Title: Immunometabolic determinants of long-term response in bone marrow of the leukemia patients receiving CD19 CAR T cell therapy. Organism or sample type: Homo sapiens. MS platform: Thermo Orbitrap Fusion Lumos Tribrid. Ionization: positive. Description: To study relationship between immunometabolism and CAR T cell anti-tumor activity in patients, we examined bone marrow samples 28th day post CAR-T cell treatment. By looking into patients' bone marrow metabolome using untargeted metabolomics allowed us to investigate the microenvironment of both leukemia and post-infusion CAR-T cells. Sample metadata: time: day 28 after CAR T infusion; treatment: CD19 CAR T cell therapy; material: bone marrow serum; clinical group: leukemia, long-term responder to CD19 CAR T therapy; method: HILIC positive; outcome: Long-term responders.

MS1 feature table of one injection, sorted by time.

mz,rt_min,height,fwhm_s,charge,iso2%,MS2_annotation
119.0893,6.68,1.5e7,5,1,-,
140.0682,6.68,6.9e6,5,1,-,
176.1394,6.68,2.7e6,5,1,-,
286.1075,6.74,1.9e6,4,1,-,C16H16NO4+
86.0964,6.78,8.0e6,6,1,-,C5H12N+
144.1019,6.80,5.2e6,4,1,-,
220.1082,6.80,4.0e6,7,1,3,C11H14N3O2+
89.0345,6.80,2.1e6,7,1,-,C2H5N2O2+
474.1966,6.81,8.6e6,3,1,5,
106.0862,6.81,5.0e6,7,1,-,Diethanolamine; C4H11NO2 [M+H]+
479.1520,6.81,5.0e6,3,1,-,
84.9112,6.82,8.3e6,4,-,-,
86.9086,6.82,3.6e6,4,-,-,
495.1260,6.82,3.4e6,3,1,-,
130.0975,6.83,2.1e6,7,1,-,C5H12N3O+
218.9433,6.84,7.0e6,3,-,-,
156.0421,6.84,6.4e6,2,-,-,
176.8754,6.84,4.9e6,9,-,-,
316.9203,6.84,8.4e6,7,1,20,
414.8974,6.84,2.6e6,7,-,-,
308.8499,6.85,2.1e6,6,-,-,
166.9507,6.86,2.2e6,6,-,-,
724.8018,6.87,2.6e6,4,1,60,
234.9173,6.88,2.5e8,5,1,22,
332.8944,6.88,2.5e8,4,1,28,
136.9402,6.88,2.2e8,5,1,15,
430.8712,6.88,4.0e7,4,1,35,
528.8480,6.88,2.7e7,4,1,39,
626.8251,6.88,9.7e6,4,1,56,
336.8903,6.88,7.4e6,4,1,4,
238.9133,6.88,3.8e6,5,-,-,
532.8447,6.88,2.4e6,4,1,-,
434.8676,6.88,1.9e6,4,1,-,
112.8957,6.92,2.3e6,9,-,-,
176.0109,6.93,3.4e6,3,1,7,
267.1106,6.93,2.5e6,3,1,-,
229.1548,6.94,2.8e6,9,1,-,C11H21N2O3+
138.0549,6.95,3.1e6,3,1,-,C7H8NO2+
118.0862,6.96,2.9e6,10,-,-,
225.9702,6.96,2.0e6,4,1,14,
150.0583,6.99,7.3e6,5,1,4,Methionine; C5H11NO2S [M+H]+
106.0862,7.00,3.0e6,11,-,-,Diethanolamine; C4H11NO2 [M+H]+
282.1197,7.02,7.2e6,3,1,1,
195.0530,7.02,2.6e6,6,1,7,
157.0971,7.03,3.6e7,5,1,-,C7H13N2O2+
262.1649,7.04,2.8e6,4,1,-,CAR 5:0;O; C12H23NO5 [M+H]+
235.1804,7.05,6.9e6,24,-,-,C14H23N2O+
85.0281,7.11,3.6e6,3,1,-,C4H5O2+
242.0784,7.11,1.9e6,4,1,7,
204.1225,7.12,2.6e8,4,1,1,C9H18NO4+
226.1045,7.12,3.7e6,4,1,-,
264.1592,7.17,9.2e6,15,1,1,C15H22NO3+
104.0704,7.17,2.3e6,4,1,-,
188.1280,7.19,2.4e6,5,1,-,C9H18NO3+
112.0868,7.20,2.0e6,3,1,-,Histamine; C5H9N3 [M+H]+
72.0807,7.21,6.0e6,2,-,-,
148.0967,7.21,2.5e6,5,1,-,C6H14NO3+
219.0264,7.22,4.7e6,8,1,7,
125.1303,7.23,2.0e6,2,-,-,
126.1364,7.24,1.2e8,4,1,1,
203.0526,7.24,7.0e7,4,1,1,
80.1310,7.24,6.8e7,4,1,-,
118.0862,7.24,1.9e7,4,1,-,
72.0807,7.24,9.9e6,4,1,-,
76.0757,7.24,7.5e6,3,1,-,
383.1157,7.24,5.8e6,4,1,-,
180.0492,7.24,4.8e6,5,1,-,
317.2117,7.26,6.5e6,2,-,-,
170.1004,7.27,1.2e8,2,1,-,
334.1065,7.27,8.3e7,3,1,-,
252.1035,7.27,2.5e7,3,1,-,
162.0501,7.27,1.6e7,2,1,-,
326.0563,7.27,1.2e7,3,1,-,
399.2145,7.27,7.7e6,2,-,-,
481.2172,7.27,3.7e6,2,-,-,
563.2202,7.27,2.8e6,2,-,-,
244.0533,7.27,2.7e6,2,-,-,
391.1644,7.27,2.5e6,2,-,-,
158.0672,7.27,2.4e6,6,-,-,C4H8N5O2+
169.0942,7.27,2.3e6,2,-,-,
416.1096,7.28,1.9e7,2,1,-,
498.1123,7.28,1.6e7,2,1,-,
116.0706,7.28,1.3e7,3,1,-,
580.1153,7.28,8.0e6,2,-,-,
202.0311,7.28,3.4e6,3,-,-,
662.1187,7.28,2.7e6,2,-,-,
408.0594,7.28,2.5e6,2,-,-,
389.1487,7.28,2.0e6,2,-,-,
490.0623,7.28,1.9e6,2,-,-,
160.0345,7.29,3.2e7,3,1,-,
324.0407,7.29,2.4e7,3,1,-,
242.0377,7.29,7.5e6,3,1,-,
406.0436,7.29,6.7e6,3,1,-,
488.0463,7.29,5.8e6,3,-,-,
570.0493,7.29,3.6e6,3,-,-,
178.2873,7.30,3.3e6,3,-,-,
135.0028,7.30,2.7e6,10,-,-,
104.9968,7.30,2.1e6,3,-,-,
284.0342,7.30,1.9e6,3,-,-,
268.9765,7.32,3.4e6,7,-,-,
299.0091,7.32,2.5e6,7,-,-,
254.9828,7.34,2.6e6,7,-,-,
178.2910,7.35,2.6e6,7,-,-,
268.9986,7.36,1.3e9,7,1,1,
351.0015,7.36,3.9e8,7,1,2,
433.0045,7.36,3.8e8,6,1,3,
515.0073,7.36,1.9e8,6,1,3,
597.0107,7.36,6.7e7,6,1,4,
679.0132,7.36,2.8e7,6,1,5,
761.0159,7.36,1.4e7,6,1,-,
186.9954,7.37,5.6e8,8,1,1,
104.9923,7.37,2.9e8,8,1,-,
333.9921,7.37,4.2e6,3,-,-,
169.9858,7.37,4.0e6,3,-,-,
251.9890,7.37,3.2e6,2,-,-,
415.9954,7.37,2.2e6,2,-,-,
148.0039,7.38,1.9e6,2,-,-,
225.0348,7.39,7.8e6,3,1,-,
285.0558,7.39,2.6e6,3,-,-,
80.1310,7.43,2.5e6,2,1,-,
338.0200,7.45,5.6e6,3,1,18,
256.0169,7.45,4.2e6,3,-,-,
420.0232,7.45,3.1e6,3,1,-,
174.0138,7.46,6.2e6,3,1,-,
435.0133,7.47,8.5e6,4,1,29,
80.1310,7.47,1.9e6,3,-,-,
189.0047,7.48,3.8e7,3,1,1,
271.0076,7.48,2.2e7,3,1,1,
353.0106,7.48,1.3e7,4,1,-,
167.0229,7.49,5.2e7,3,1,1,
333.0385,7.49,1.7e7,3,1,-,
355.0202,7.49,1.3e7,3,1,-,
311.0567,7.49,1.2e7,2,1,-,
499.0540,7.49,2.9e6,2,-,-,
521.0355,7.49,2.6e6,2,-,-,
249.0260,7.49,2.2e6,3,1,-,
126.1365,7.52,2.8e6,7,-,-,
433.0045,7.53,4.5e7,5,1,-,
515.0072,7.53,2.0e7,4,1,-,
597.0106,7.53,5.8e6,4,1,-,
679.0130,7.53,2.0e6,4,-,-,
312.0408,7.56,3.6e6,3,1,9,
148.0345,7.56,3.4e6,3,1,-,
271.0077,7.58,9.3e6,3,1,-,
353.0107,7.58,5.6e6,3,1,-,
167.0229,7.59,1.8e7,3,1,1,
189.0047,7.59,1.5e7,3,1,-,
333.0386,7.59,7.7e6,2,1,-,
355.0204,7.59,5.8e6,2,1,-,
311.0568,7.59,4.5e6,2,-,-,
162.9978,7.60,1.9e6,2,-,-,
126.1365,7.65,2.3e6,19,-,-,
201.9838,7.66,1.8e6,4,-,-,C3H8NO5S2+
117.0658,7.71,2.1e6,3,1,-,C4H9N2O2+
203.1390,7.77,2.1e6,4,1,-,C9H19N2O3+
162.1188,7.92,3.8e6,3,-,-,
184.0944,7.93,2.9e7,4,1,-,
134.0188,7.94,7.1e6,6,-,-,
162.1125,7.95,7.1e8,4,1,-,C7H16NO3+
323.2176,7.95,2.5e6,2,1,-,C14H31N2O6+
176.0294,7.95,2.4e6,4,1,-,
163.1092,7.95,2.3e6,4,-,-,
132.0656,7.96,1.1e7,5,1,-,
102.0913,7.96,2.8e6,3,-,-,C5H12NO+
90.0549,7.97,1.8e7,5,1,-,
162.1218,7.98,2.7e6,5,-,-,
132.0767,8.01,9.6e7,4,1,-,
154.0587,8.01,1.3e7,4,1,-,
136.0480,8.01,7.3e6,4,1,-,
176.0407,8.01,5.1e6,4,1,-,
329.0921,8.01,1.8e6,4,1,-,
188.1030,8.02,3.9e6,5,1,-,C7H14N3O3+
104.9923,8.05,4.5e6,11,1,-,
186.9954,8.06,3.2e6,10,1,2,
229.1548,8.16,2.7e6,8,1,-,C11H21N2O3+
118.0611,8.17,1.0e7,3,1,2,C3H8N3O2+
164.0294,8.17,6.0e6,8,1,-,
305.0698,8.17,1.9e6,8,1,-,
120.0655,8.18,1.5e7,5,1,1,C4H10NO3+
102.0549,8.18,3.0e6,5,1,-,
74.0600,8.18,2.9e6,5,1,-,
129.0659,8.19,9.0e7,3,1,-,C5H9N2O2+
83.0604,8.19,9.5e6,4,1,-,C4H7N2+
407.1651,8.20,6.6e6,2,1,-,
173.0298,8.20,5.7e6,3,1,-,
151.0478,8.20,5.6e6,3,1,-,C5H8N2NaO2+
130.0690,8.20,5.0e6,3,1,-,
160.1332,8.23,1.7e7,4,1,-,C8H18NO2+
148.0427,8.29,5.3e6,3,1,4,C5H10NO2S+
217.1296,8.29,4.4e6,4,1,-,
190.9927,8.32,2.1e6,4,1,-,
146.1176,8.33,2.4e7,4,1,-,C7H16NO2+
104.9923,8.38,2.1e6,9,-,-,
197.1033,8.46,1.1e7,4,1,-,C8H13N4O2+
453.1614,8.46,4.8e6,3,1,-,C19H25N4O9+
448.1429,8.46,3.0e6,2,-,-,
280.0921,8.47,5.1e7,2,1,1,
221.0186,8.47,2.6e6,3,-,-,
258.1102,8.48,2.5e8,2,1,1,C8H21NO6P+
104.1070,8.48,4.6e6,2,1,-,
147.0765,8.49,3.4e8,4,1,1,Glutamine; C5H10N2O3 [M+H]+
130.0499,8.49,2.3e8,4,1,1,
131.0531,8.49,1.2e7,4,1,-,
101.0709,8.49,4.3e6,4,1,-,C4H9N2O+
148.0733,8.49,2.4e6,4,-,-,
84.0444,8.50,4.8e7,4,1,-,C4H6NO+
169.0584,8.52,2.5e7,7,1,1,
151.0477,8.52,2.8e6,7,1,-,
152.0318,8.52,2.0e6,7,1,-,
191.0403,8.53,7.5e6,6,1,-,
359.0914,8.53,2.9e6,6,1,-,
84.0444,8.54,1.2e7,3,-,-,C4H6NO+
106.0499,8.56,7.0e6,4,1,-,SERINE; C3H7NO3 [M+H]+
203.0526,8.61,1.9e6,2,-,-,
133.0608,8.62,2.4e7,4,1,1,
229.1184,8.62,7.8e6,7,1,1,
155.0427,8.62,7.5e6,3,1,-,
177.0247,8.62,3.9e6,4,1,-,
87.0553,8.62,2.0e6,3,-,-,
365.1052,8.63,6.6e6,3,1,3,
216.0632,8.66,1.9e6,2,-,-,
198.0850,8.67,3.5e7,3,1,1,
176.1031,8.67,2.8e7,3,1,1,Citrulline; C6H13N3O3 [M+H]+
159.0765,8.67,1.6e7,3,1,1,
220.0670,8.68,4.0e6,3,1,-,
276.1442,8.77,4.5e6,2,1,-,
189.0870,8.82,2.5e6,2,1,2,C7H13N2O4+
264.1595,8.82,9.4e6,44,1,1,C15H22NO3+
133.0607,8.89,2.7e6,3,1,-,C4H9N2O3+
262.1286,8.90,2.9e6,2,1,-,CAR 4:1;O2; C11H19NO6 [M+H]+
110.0712,8.93,1.4e7,5,1,-,C5H8N3+
170.0923,8.93,6.0e6,8,1,-,1-Methyl-L-histidine; C7H11N3O2 [M+H]+
148.0604,8.95,1.1e8,2,1,1,glutamic acid; C5H9NO4 [M+H]+
130.0498,8.95,2.5e7,2,1,1,
84.0443,8.95,1.6e7,2,1,-,C4H6NO+
102.0549,8.95,5.0e6,2,1,-,
170.0423,8.95,4.8e6,2,-,-,
192.0243,8.95,4.5e6,3,1,-,
156.0767,8.96,6.6e7,11,1,-,histidine; C6H9N3O2 [M+H]+
203.1502,8.99,3.2e7,5,1,-,C8H19N4O2+
178.0587,9.00,2.5e6,7,1,-,
219.0976,9.03,2.5e6,3,1,-,Gamma-Glutamylalanine; C8H14N2O5 [M+H]+
110.0713,9.05,1.3e7,11,1,-,C5H8N3+
272.0176,9.05,6.0e6,16,1,37,
111.0552,9.05,4.1e6,13,1,-,C5H7N2O+
188.1757,9.06,2.4e6,4,1,-,C9H22N3O+
374.1128,9.08,4.4e6,3,1,4,
255.0547,9.08,4.2e6,3,1,4,C9H11N4O3S+
396.0946,9.08,2.3e6,3,1,-,
188.1394,9.09,4.8e7,4,1,-,NIL; C8H17N3O2 [M+H]+
143.1179,9.09,2.0e6,4,1,-,C7H15N2O+
388.2302,9.11,6.0e6,3,1,-,C15H30N7O5+
175.1441,9.12,3.9e6,4,1,-,C8H19N2O2+
174.1238,9.13,3.1e7,3,1,-,NIO; C7H15N3O2 [M+H]+
205.0819,9.14,3.4e6,2,1,-,Glutamylglycine; C7H12N2O5 [M+H]+
187.0715,9.14,3.4e6,2,1,-,C7H11N2O4+
161.1284,9.16,1.4e7,5,1,1,N-Methyllysine; C7H16N2O2 [M+H]+
189.1598,9.16,3.3e6,5,1,-,Nepsilon;nepsilon;nepsilon-trimethyllysine; C9H20N2O2 [M+H]+
130.0862,9.16,1.9e6,3,1,-,C6H12NO2+
276.1190,9.18,3.1e7,2,1,1,C10H18N3O6+
298.1011,9.18,6.0e6,2,1,-,
189.1346,9.19,6.1e6,4,1,-,
235.0926,9.19,2.0e6,3,1,-,
116.0705,9.24,3.5e6,2,-,-,
282.0577,9.24,2.9e6,3,1,9,C8H16N3O4S2+
175.1190,9.25,4.9e8,4,1,-,
197.1009,9.25,7.0e6,3,1,-,
176.1159,9.25,6.2e6,4,1,-,
349.2306,9.25,5.2e6,3,1,-,C12H29N8O4+
371.2126,9.25,2.2e6,3,-,-,C12H28N8NaO4+
158.0924,9.26,4.7e6,4,1,-,
130.0974,9.27,3.0e7,5,1,1,C5H12N3O+
127.0978,9.27,6.5e6,3,1,-,C5H11N4+
84.0807,9.28,1.8e7,2,1,-,
147.1128,9.29,1.2e8,3,1,-,
130.0863,9.29,5.2e7,3,1,-,C6H12NO2+
148.1161,9.29,8.3e6,3,1,-,
129.1023,9.29,2.5e6,3,1,61,
84.0808,9.30,2.6e7,3,1,-,
102.0913,9.31,3.5e6,6,1,-,C5H12NO+
133.0971,9.33,6.5e7,5,1,-,
116.0706,9.33,6.1e7,3,1,-,
115.0866,9.33,1.8e7,5,1,-,C5H11N2O+
70.0651,9.33,2.4e6,5,1,-,
116.0706,9.35,5.0e7,3,1,-,C5H10NO2+
304.1618,9.38,6.8e6,2,1,-,C11H22N5O5+
117.0739,9.38,2.1e6,5,-,-,
276.1555,9.40,2.6e6,3,1,-,C11H21N3O5 [M+H]+
232.1406,9.40,2.0e6,3,1,-,
298.0528,9.42,9.3e6,4,1,8,
320.0347,9.42,2.9e6,4,1,10,
241.0313,9.44,4.7e7,5,1,9,
263.0132,9.44,5.6e6,5,1,9,
110.0713,9.44,3.8e6,21,-,-,C5H8N3+
370.0737,9.49,4.4e6,3,1,7,
165.0509,9.81,4.1e7,11,1,14,
124.0243,9.81,1.1e7,11,1,14,
184.0456,9.81,8.0e6,11,1,13,
266.0361,9.81,7.0e6,8,1,26,
284.0467,9.81,4.5e6,8,1,27,
166.0517,9.81,4.2e6,12,-,-,
307.0628,9.81,4.0e6,8,1,25,
142.0350,9.82,9.5e6,12,1,14,
267.0478,9.82,2.6e6,12,1,28,
183.0616,9.82,2.3e6,11,1,14,
155.9743,10.52,2.3e6,36,-,-,
199.0013,10.53,5.8e6,129,1,39,
158.0125,11.06,3.0e6,38,-,-,
140.0019,11.10,1.5e7,62,1,-,
181.0286,11.14,8.4e6,64,-,-,
200.0231,11.14,3.6e6,58,-,-,
180.9786,11.14,2.8e6,65,-,-,
297.9914,11.14,2.1e6,44,-,-,
217.1048,11.29,2.1e6,109,1,-,
173.0785,11.29,2.1e6,82,-,-,
158.0125,11.39,2.5e6,25,-,-,
151.0966,11.50,2.2e6,85,-,-,C6H15O4+
155.9743,11.57,2.4e6,86,-,-,
235.1807,11.66,4.1e6,294,-,-,C14H23N2O+
195.1228,11.66,3.9e6,144,1,-,
269.0994,14.83,2.8e6,63,-,-,C17H17OS+
264.1595,14.87,4.3e7,134,1,-,C15H22NO3+
125.1073,14.89,2.0e6,125,-,-,C7H13N2+
278.1387,14.92,2.2e6,114,-,-,C15H20NO4+
124.0869,14.93,1.9e6,6,-,-,C6H10N3+
252.0197,14.98,3.1e6,57,-,-,
